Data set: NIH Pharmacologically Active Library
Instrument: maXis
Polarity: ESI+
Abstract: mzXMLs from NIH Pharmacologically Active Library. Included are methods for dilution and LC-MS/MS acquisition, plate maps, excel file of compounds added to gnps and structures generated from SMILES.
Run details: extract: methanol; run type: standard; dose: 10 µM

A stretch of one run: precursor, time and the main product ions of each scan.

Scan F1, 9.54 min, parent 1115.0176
STRONG [10-100%]: 194.035 196.032 195.029 193.971 161.014 192.014 185.208 902.837 391.985 196.068 204.008 101.858 193.833 849.523 150.980 193.016 809.269 190.008 664.877 914.591 204.031 977.990 922.012 107.967 153.071 196.235 197.044 683.523.

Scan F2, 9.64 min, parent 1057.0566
STRONG [10-100%]: 943.996 875.778 381.990 524.030 769.143 388.989 946.822 672.635 1030.011 114.104 800.535 155.998 828.470 939.871 748.544 922.029 941.794 147.039 657.182 893.842 1001.946 755.635 820.646 879.517 916.863 859.596 885.601 880.007.

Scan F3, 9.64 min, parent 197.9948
STRONG [10-100%]: 138.965 142.076 134.941 196.090 184.096 155.000 174.967 120.948 156.962 117.930 172.110 128.951 140.957 140.942 157.960 142.969 187.826 131.968 159.981 141.015 138.983. WEAK [0-10%]: 158.950.

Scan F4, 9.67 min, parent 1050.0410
STRONG [10-100%]: 129.054 127.037 440.232 130.055 755.547 867.786 663.683 114.104 128.913 721.542 769.143 890.001 132.117 677.967 939.596 71.950 788.601 537.386 922.966 829.244 922.005 874.565 922.101 943.994 1048.329 131.108 678.071. WEAK [0-10%]: 565.995.

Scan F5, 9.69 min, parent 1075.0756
STRONG [10-100%]: 154.095 152.990 864.055 157.076 928.028 947.827 505.869 131.151 775.571 922.005 150.989 653.940 943.995 1044.409 709.647 936.500 508.428 881.708 657.814 159.061 922.996 983.508 1056.959 846.586. WEAK [0-10%]: 923.232 729.036 889.367.

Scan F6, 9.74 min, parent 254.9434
STRONG [10-100%]: 178.923 168.924 133.910 167.913 194.907 199.921 115.965 172.105 203.940 172.978 234.957 161.910 149.898 97.992 198.116 185.929 235.950 196.935 223.105 183.913 216.094 216.007 197.114. WEAK [0-10%]: 235.027.

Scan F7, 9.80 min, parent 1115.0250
STRONG [10-100%]: 194.033 196.032 163.158 922.033 68.973 89.925 867.815 61.888 197.039 853.463 158.970 204.033 148.986 107.965 797.559 984.694 154.092 668.682 202.021 265.178 850.889 887.978 540.797 902.031 195.040 554.899 805.730 909.885.

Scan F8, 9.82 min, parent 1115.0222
STRONG [10-100%]: 194.032 196.028 133.077 136.979 1024.238 178.027 844.011 174.003 315.183 366.073 85.867 539.807 195.037 206.029 455.323 499.981 840.874 592.019 847.594 998.482 704.582 172.983 197.027. WEAK [0-10%]: 805.973 176.010 787.216 1007.212 710.671.

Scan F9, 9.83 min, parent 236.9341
STRONG [10-100%]: 183.916 156.974 165.909 134.946 193.897 92.998 158.965 167.955 200.931 198.937 181.068 213.865 131.922 154.926 161.096 166.912 194.957 168.921 234.125 138.959 155.000 160.908 201.922 192.011.

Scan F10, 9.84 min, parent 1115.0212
STRONG [10-100%]: 194.034 196.030 202.009 89.990 195.041 794.110 418.780 352.899 663.744 495.811 176.022 107.965 884.730 197.120 136.070 748.696 804.007 198.124 178.022 192.031 779.755 443.949 790.586 820.554 898.566 133.958 564.736 827.639.

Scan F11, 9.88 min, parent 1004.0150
STRONG [10-100%]: 944.002 943.956 821.239 944.992 788.367 709.245 782.510 826.615 148.840 413.263 763.534 922.011 930.674 521.677 701.622 699.693 771.845 653.193 867.018 628.270 640.633. WEAK [0-10%]: 930.097 946.510 491.698.

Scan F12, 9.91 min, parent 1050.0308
STRONG [10-100%]: 129.051 1001.535 130.061 126.032 247.128 443.169 916.682 444.813 483.746 840.747 125.981 128.067 921.999 979.928 678.631 943.988 916.103 1006.945 855.971 929.460 543.968 856.739 953.854 838.549 847.600. WEAK [0-10%]: 310.117.

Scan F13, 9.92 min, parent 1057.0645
STRONG [10-100%]: 944.004 136.077 553.034 156.115 930.862 945.818 857.654 944.943 878.679 921.993 663.452 825.036 945.010 945.989 995.924 844.925 560.676 776.269 736.930 847.524 847.704 302.830. WEAK [0-10%]: 845.584.

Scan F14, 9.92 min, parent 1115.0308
STRONG [10-100%]: 194.036 196.032 196.028 1017.580 137.175 134.960 921.848 169.929 199.061 698.057 901.499 195.032 678.698 907.023 213.990 733.083 196.054 812.705 657.973 751.635 979.971 195.976 699.625 941.519. WEAK [0-10%]: 121.052 869.634 921.974 952.078.

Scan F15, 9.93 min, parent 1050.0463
STRONG [10-100%]: 129.054 641.363 855.668 126.028 226.130 853.718 534.691 911.567 922.035 636.699 662.765 777.784 879.080 853.765 928.738 495.319 498.278. WEAK [0-10%]: 345.709 378.291 842.075.

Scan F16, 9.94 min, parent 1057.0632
STRONG [10-100%]: 136.074 943.986 944.022 137.078 114.106 483.904 823.448 433.717 838.533 860.058 461.887 583.825 928.896 944.937 921.987 944.894 1039.879 789.972 944.668 725.129 945.990 946.039 988.395 1009.963 707.613 946.608 944.992 954.838.

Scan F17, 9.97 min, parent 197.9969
STRONG [10-100%]: 156.963 174.971 132.910 138.959 120.956 116.975 135.949 158.965 157.963 120.991 130.966 158.073 106.993 169.079 115.052. WEAK [0-10%]: 69.938.
